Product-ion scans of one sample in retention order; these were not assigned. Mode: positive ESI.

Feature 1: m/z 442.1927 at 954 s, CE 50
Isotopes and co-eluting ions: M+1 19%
Large [25-100%]: 70.0648 84.0807 102.9026 110.0712 156.0763 177.1409 232.7478 272.7904.

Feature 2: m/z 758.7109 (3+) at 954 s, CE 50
Large [25-100%]: 228.4227. Small [0-25%]: 170.2081 209.4144 214.3791 339.1656 423.2999 451.8961 853.5670 1799.2351.

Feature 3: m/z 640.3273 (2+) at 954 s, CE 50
Large [25-100%]: 228.4173. Small [0-25%]: 270.6314 280.2231 640.3312 755.7516 1242.2296.

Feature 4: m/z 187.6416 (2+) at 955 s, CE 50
Large [25-100%]: 72.0807 84.0808 86.0964 228.4226. Small [0-25%]: 63.3331 88.9978 120.0802 121.3111.

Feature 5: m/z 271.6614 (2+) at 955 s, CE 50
Large [25-100%]: 70.0650 228.4180. Small [0-25%]: 69.6836 76.5784 77.9381 82.4852 90.6356 94.6428 108.4657 112.0873 127.0862 175.1212 277.3019 394.5631 417.0884.

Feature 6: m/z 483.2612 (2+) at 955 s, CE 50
Large [25-100%]: 228.4071 481.2570 727.5323. Small [0-25%]: 144.0629 196.7995 219.8773 347.2050 428.6825 470.8502 869.0962.

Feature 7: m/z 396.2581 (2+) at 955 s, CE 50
Large [25-100%]: 151.0845 228.4179 268.1636 396.2566. Small [0-25%]: 91.0855 166.1178 169.0947 228.4714 258.3922 382.6165 530.0548 573.4718 707.6968.

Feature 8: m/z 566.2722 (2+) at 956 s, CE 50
Large [25-100%]: 228.4174. Small [0-25%]: 118.7465 129.1023 249.8195.

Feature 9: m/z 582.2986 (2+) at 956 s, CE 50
Large [25-100%]: 228.4172. Small [0-25%]: 147.1059 582.3022.

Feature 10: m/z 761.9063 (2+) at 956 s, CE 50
Large [25-100%]: 228.4255. Small [0-25%]: 238.5342 870.5486 1228.9718.

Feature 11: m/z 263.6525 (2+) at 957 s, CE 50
Large [25-100%]: 70.0650 84.0441 84.0807 86.0964 110.0714 228.4050 228.4368. Small [0-25%]: 56.0493 69.0697 93.9897 101.9650 102.0547 116.9137 128.6077 130.0498 154.7683 186.9736 231.1232 249.1343 398.4216 413.1567 469.5047.

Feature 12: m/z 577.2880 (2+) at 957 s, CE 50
Large [25-100%]: 127.2199 156.8196 199.4178 228.4067 384.0558.

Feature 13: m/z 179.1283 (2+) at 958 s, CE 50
Large [25-100%]: 84.0807. Small [0-25%]: 55.0541 56.0494 67.0541 72.0807 85.0840 129.1021 130.0862 147.1127.

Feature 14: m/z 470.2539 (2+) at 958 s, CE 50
Large [25-100%]: 228.4061 228.4385. Small [0-25%]: 148.9020 158.4067 196.1685 205.9143 474.9724 501.6162.

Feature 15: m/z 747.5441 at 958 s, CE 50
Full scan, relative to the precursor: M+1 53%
Large [25-100%]: 228.4003 228.4327. Small [0-25%]: 81.3610 175.4152 405.7372.

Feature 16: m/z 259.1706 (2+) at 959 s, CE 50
Large [25-100%]: 84.0806. Small [0-25%]: 56.0494 67.0540 69.0697 84.0443 85.0841 86.0962 102.0552 129.1022 130.0497 148.0608 228.4058 228.4350.

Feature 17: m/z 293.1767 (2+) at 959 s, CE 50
Large [25-100%]: 70.0651 228.4257. Small [0-25%]: 72.7127 84.0806 88.4394 113.7841 124.5919 166.8293 169.1217 228.3948 388.2549 524.4143 546.0037.

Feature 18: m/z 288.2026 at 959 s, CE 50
Large [25-100%]: 70.0653 84.0806 109.8480 121.1288.

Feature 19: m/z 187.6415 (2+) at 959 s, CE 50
Large [25-100%]: 84.0806. Small [0-25%]: 56.0494 67.0541 72.0807 85.0840 129.1020 130.0862 147.1125 228.4174 246.1813.

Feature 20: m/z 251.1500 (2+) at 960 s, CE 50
Large [25-100%]: 84.0806 86.0963 110.0712 251.1501. Small [0-25%]: 59.1831 66.8127 69.0697 80.1095 82.0524 83.0601 84.0444 85.0840 88.8438 95.0603 122.0255 125.8415 129.1019 166.0609 178.1336 223.1568 228.4137 234.1240.

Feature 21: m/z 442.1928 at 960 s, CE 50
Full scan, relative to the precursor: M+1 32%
Large [25-100%]: 70.0651 84.0804 134.9815 313.2510 361.4377 404.3398 420.0688.

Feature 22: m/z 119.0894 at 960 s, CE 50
Large [25-100%]: 66.9036 73.0842 91.0546 103.0543.

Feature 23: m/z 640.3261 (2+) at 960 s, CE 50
Large [25-100%]: 168.1065 210.3052 226.5881 228.3998 228.4301 242.2757 640.3339 950.2746.

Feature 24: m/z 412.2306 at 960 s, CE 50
Large [25-100%]: 110.0715 173.3436 228.4126 228.4658. Small [0-25%]: 51.1399 85.6194 150.5471 154.0546.

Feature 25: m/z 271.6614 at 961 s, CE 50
Large [25-100%]: 70.0650. Small [0-25%]: 117.0704 128.8920 138.8734.

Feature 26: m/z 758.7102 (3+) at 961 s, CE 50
Large [25-100%]: 185.6846 228.3970 228.4435. Small [0-25%]: 169.5789.

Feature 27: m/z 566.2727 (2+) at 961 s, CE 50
Large [25-100%]: 228.4169. Small [0-25%]: 129.1021 179.6989 312.5737 353.5270 503.2832 581.7751.

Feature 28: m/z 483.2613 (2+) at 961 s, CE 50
Large [25-100%]: 228.4174. Small [0-25%]: 112.0212 127.4230 133.4955 281.4451 329.2726 518.0270 715.9736 790.5879 904.2924.

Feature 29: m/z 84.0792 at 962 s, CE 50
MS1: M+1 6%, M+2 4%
Large [25-100%]: 84.0806. Small [0-25%]: 53.1423 56.0494 67.4613 72.4833 74.4916.

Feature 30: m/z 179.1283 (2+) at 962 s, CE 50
Large [25-100%]: 84.0806. Small [0-25%]: 55.0544 56.0495 67.0542 72.0806 129.1022 130.0861 147.1126 228.4177.

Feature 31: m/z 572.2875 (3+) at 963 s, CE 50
Large [25-100%]: 159.5570 228.4003 228.4321 229.8005 324.4909 393.6139 421.8322 464.8512 747.9663 1124.7159.

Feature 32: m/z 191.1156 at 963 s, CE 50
Large [25-100%]: 70.0651 110.0709 156.0763. Small [0-25%]: 90.8058.

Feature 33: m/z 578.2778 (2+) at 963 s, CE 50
Large [25-100%]: 228.3757 228.4193 578.2855. Small [0-25%]: 166.2720 228.3547 228.4856.

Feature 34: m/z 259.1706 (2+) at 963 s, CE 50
Large [25-100%]: 84.0807. Small [0-25%]: 56.0494 69.0698 84.0443 85.0841 86.0963 102.0549 129.1021 130.0498 148.0605 240.1696.

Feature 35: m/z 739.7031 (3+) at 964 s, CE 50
Large [25-100%]: 160.7813 163.1116 228.4000 228.4262 431.2610 640.6516.

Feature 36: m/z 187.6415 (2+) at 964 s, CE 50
Large [25-100%]: 84.0806. Small [0-25%]: 55.0540 55.6438 56.0495 67.0542 69.6639 70.0651 72.0807 85.0840 129.1021 130.0863 147.1128 214.6487 228.4099.

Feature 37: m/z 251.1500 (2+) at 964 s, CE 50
Large [25-100%]: 84.0806 86.0963 110.0712 251.1501. Small [0-25%]: 56.0494 69.0698 70.0651 82.0527 84.0444 85.0841 102.0550 117.1474 129.1024 130.0499 148.0601 166.0616 178.1335 216.8838 223.1553 228.4277 234.1224 270.4046.

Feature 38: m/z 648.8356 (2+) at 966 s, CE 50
Large [25-100%]: 149.6450 228.4025 228.4317 237.1438 262.4470 273.3931 373.0891 586.1832 637.1221 1237.1331.

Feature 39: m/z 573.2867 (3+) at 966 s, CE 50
Large [25-100%]: 228.4108. Small [0-25%]: 170.9518 194.1065 383.3286 1607.7897.

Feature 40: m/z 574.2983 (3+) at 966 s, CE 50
Large [25-100%]: 165.0822 192.2881 228.4025 228.4321 767.3900.

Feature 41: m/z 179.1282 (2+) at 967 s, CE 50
Large [25-100%]: 84.0806. Small [0-25%]: 51.2851 72.0807 87.9974 105.1708 109.2724 117.6054 125.2320 130.0872 147.1129 207.7127 228.4041 228.4353.

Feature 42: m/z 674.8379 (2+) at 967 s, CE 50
Large [25-100%]: 228.4174 674.8427. Small [0-25%]: 249.7774 258.3978 778.5323 795.2749 1327.5483.

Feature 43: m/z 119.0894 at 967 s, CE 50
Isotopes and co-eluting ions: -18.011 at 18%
Large [25-100%]: 73.0841 74.4345 103.1706.

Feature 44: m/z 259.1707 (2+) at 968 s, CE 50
Large [25-100%]: 84.0807. Small [0-25%]: 56.0495 69.0698 84.0443 85.0846 86.0964 102.0550 129.1023 130.0500 148.0611 228.4259.

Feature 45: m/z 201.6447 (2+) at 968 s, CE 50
Large [25-100%]: 72.0807 84.0806 228.4246. Small [0-25%]: 55.0541 57.0574 60.0556 61.6924 70.0649 73.0841 85.0841 101.4141 114.1994 116.0707 129.1025 130.0978 158.0933 175.1186 176.1235 228.3938 303.2146.

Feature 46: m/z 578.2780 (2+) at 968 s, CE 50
Large [25-100%]: 127.0862 137.7518 148.8622 167.0282 228.4234 578.2798 611.0400 645.0787.

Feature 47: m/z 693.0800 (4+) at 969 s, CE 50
Large [25-100%]: 228.4236. Small [0-25%]: 192.6408 385.2686 575.5540 1720.4197 1738.0094.

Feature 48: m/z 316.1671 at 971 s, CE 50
Large [25-100%]: 70.0650 84.0809 90.1295 210.6262 228.4012 228.4338 237.5621 312.9087. Small [0-25%]: 51.3869 58.7042 75.7281 151.3750.

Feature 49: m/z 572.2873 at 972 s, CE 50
Large [25-100%]: 70.0652 84.0810 86.0601 120.0812 246.9175 271.9513 429.9048.

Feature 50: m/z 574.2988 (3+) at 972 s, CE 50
Large [25-100%]: 228.3944 228.4244. Small [0-25%]: 162.6403 186.6233 918.1679 933.6850 1314.9874 1491.5312.

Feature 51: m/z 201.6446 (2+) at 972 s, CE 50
Large [25-100%]: 55.0541 72.0806 84.0807. Small [0-25%]: 60.0556 70.0651 72.9895 73.0842 77.2514 96.8878 116.0701 129.1022 158.0914 172.7697 175.1186 228.4040 228.4322 278.7339 286.1865 303.2130.

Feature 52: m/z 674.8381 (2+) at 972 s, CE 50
Large [25-100%]: 197.1034 228.4179 674.8342. Small [0-25%]: 143.0822 155.0823 171.0774 185.3272 195.3557 217.8481 219.7723 482.7702 550.7915.

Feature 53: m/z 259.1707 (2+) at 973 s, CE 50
Large [25-100%]: 84.0807 228.4115. Small [0-25%]: 55.3855 83.1776 84.0442 86.0965 124.7977 129.1019 135.3550 161.2814 172.1039 298.2378.

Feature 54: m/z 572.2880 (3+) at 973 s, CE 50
Large [25-100%]: 228.3948 228.4250. Small [0-25%]: 177.4527 193.1300 331.3913 427.8013.

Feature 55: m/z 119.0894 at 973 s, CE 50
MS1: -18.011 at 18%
Large [25-100%]: 41.9145 65.0056 72.0807 73.0842 90.9646 103.0539.

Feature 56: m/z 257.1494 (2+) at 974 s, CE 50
Large [25-100%]: 98.0600 98.0963. Small [0-25%]: 65.1359 70.0650 84.0810 92.8818 112.1129 126.0559 139.0863 154.9210 177.3650 198.9178 213.6426 223.1435 228.4105 231.0863 274.2359 489.3919.

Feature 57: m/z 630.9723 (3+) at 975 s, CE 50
Large [25-100%]: 228.4070. Small [0-25%]: 598.8254 616.0795 667.8232.

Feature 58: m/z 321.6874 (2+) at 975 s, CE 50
Large [25-100%]: 70.0650 84.0809 129.1020 228.3995 228.4322. Small [0-25%]: 77.4728 81.4903 91.1108 110.0714 315.3578.

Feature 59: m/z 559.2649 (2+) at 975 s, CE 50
Large [25-100%]: 228.4090. Small [0-25%]: 148.5643 201.6944 242.9187 612.7908.

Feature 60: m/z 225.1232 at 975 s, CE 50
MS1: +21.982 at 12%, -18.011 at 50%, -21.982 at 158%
Large [25-100%]: 53.0422 58.0652 64.9397 84.0445 86.0964 98.0602 111.0554 168.0687 225.1255.

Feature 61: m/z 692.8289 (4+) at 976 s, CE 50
Large [25-100%]: 228.4074 609.6689 732.3570 2253.4939 2682.4497 2740.7776. Small [0-25%]: 274.2082.

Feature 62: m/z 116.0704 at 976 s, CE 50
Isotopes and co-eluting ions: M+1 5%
Large [25-100%]: 70.0650. Small [0-25%]: 116.0704.

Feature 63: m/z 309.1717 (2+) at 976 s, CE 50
Large [25-100%]: 70.0651 84.0806 129.1021 228.3998 228.4323. Small [0-25%]: 84.0445 105.2067 114.1852 175.1185 432.2203.

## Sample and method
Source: Escherichia coli
Instrument: Thermo Orbitrap Exploris 240
Sample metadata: time: 2 h; dose: 4x MIC; strain: clinical isolate; material: culture supernatant
Data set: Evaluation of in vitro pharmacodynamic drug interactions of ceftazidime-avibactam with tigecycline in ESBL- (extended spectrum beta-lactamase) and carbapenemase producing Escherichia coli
